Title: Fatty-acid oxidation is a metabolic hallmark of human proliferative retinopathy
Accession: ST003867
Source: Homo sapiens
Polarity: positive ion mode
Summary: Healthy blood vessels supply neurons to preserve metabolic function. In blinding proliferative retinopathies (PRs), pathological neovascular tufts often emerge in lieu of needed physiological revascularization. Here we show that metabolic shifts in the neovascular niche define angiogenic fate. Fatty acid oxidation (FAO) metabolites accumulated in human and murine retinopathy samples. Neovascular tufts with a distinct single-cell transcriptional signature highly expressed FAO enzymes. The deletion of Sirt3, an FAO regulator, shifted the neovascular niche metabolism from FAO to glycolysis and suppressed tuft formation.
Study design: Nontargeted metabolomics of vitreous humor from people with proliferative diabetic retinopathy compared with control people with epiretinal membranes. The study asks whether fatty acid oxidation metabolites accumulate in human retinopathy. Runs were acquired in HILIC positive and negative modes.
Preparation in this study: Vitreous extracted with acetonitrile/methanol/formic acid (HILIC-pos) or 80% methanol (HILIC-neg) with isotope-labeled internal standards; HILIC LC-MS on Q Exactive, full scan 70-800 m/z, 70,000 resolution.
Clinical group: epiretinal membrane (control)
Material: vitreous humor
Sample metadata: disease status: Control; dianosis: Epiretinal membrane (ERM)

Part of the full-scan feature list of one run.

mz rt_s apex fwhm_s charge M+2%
225.185 21 5.1e4 3 - -
116.107 22 4.1e5 4 - -
144.138 22 3.3e5 2 - -
130.050 22 8.1e4 2 - -
240.181 22 8.0e4 3 - -
156.138 22 7.3e4 6 - -
98.096 22 5.5e4 4 - -
155.154 22 5.4e4 6 - -
88.112 22 1.7e5 5 - -
462.147 22 9.1e4 10 - -
74.098 22 7.4e4 5 - -
236.072 22 5.5e4 2 - -
117.102 22 5.4e4 37 - -
229.072 22 5.0e4 4 - -
144.982 23 5.1e5 5 - -
85.076 23 3.2e5 2 - -
90.977 23 1.5e5 3 - -
216.923 23 9.9e4 3 - -
226.952 23 9.2e4 2 - -
200.184 23 5.9e4 73 - -
139.988 23 5.6e4 9 - -
186.981 23 5.1e4 9 - -
121.086 23 4.6e4 17 - -
163.133 23 9.3e5 46 - -
157.084 23 4.1e5 4 - -
129.052 23 2.8e5 3 - -
146.980 23 2.1e5 5 - -
250.178 23 2.0e5 4 - -
94.065 23 1.6e5 75 - -
184.986 23 1.1e5 10 - -
133.982 23 1.1e5 4 - -
133.086 23 7.1e4 83 - -
135.003 23 5.8e4 3 - -
250.051 23 5.4e4 4 - -
413.266 23 5.4e4 5 - -
239.089 24 9.5e4 12 - -
304.176 24 8.0e4 65 - -
130.065 24 7.8e4 37 - -
111.020 24 7.4e4 3 - -
135.102 25 8.8e5 19 1 -
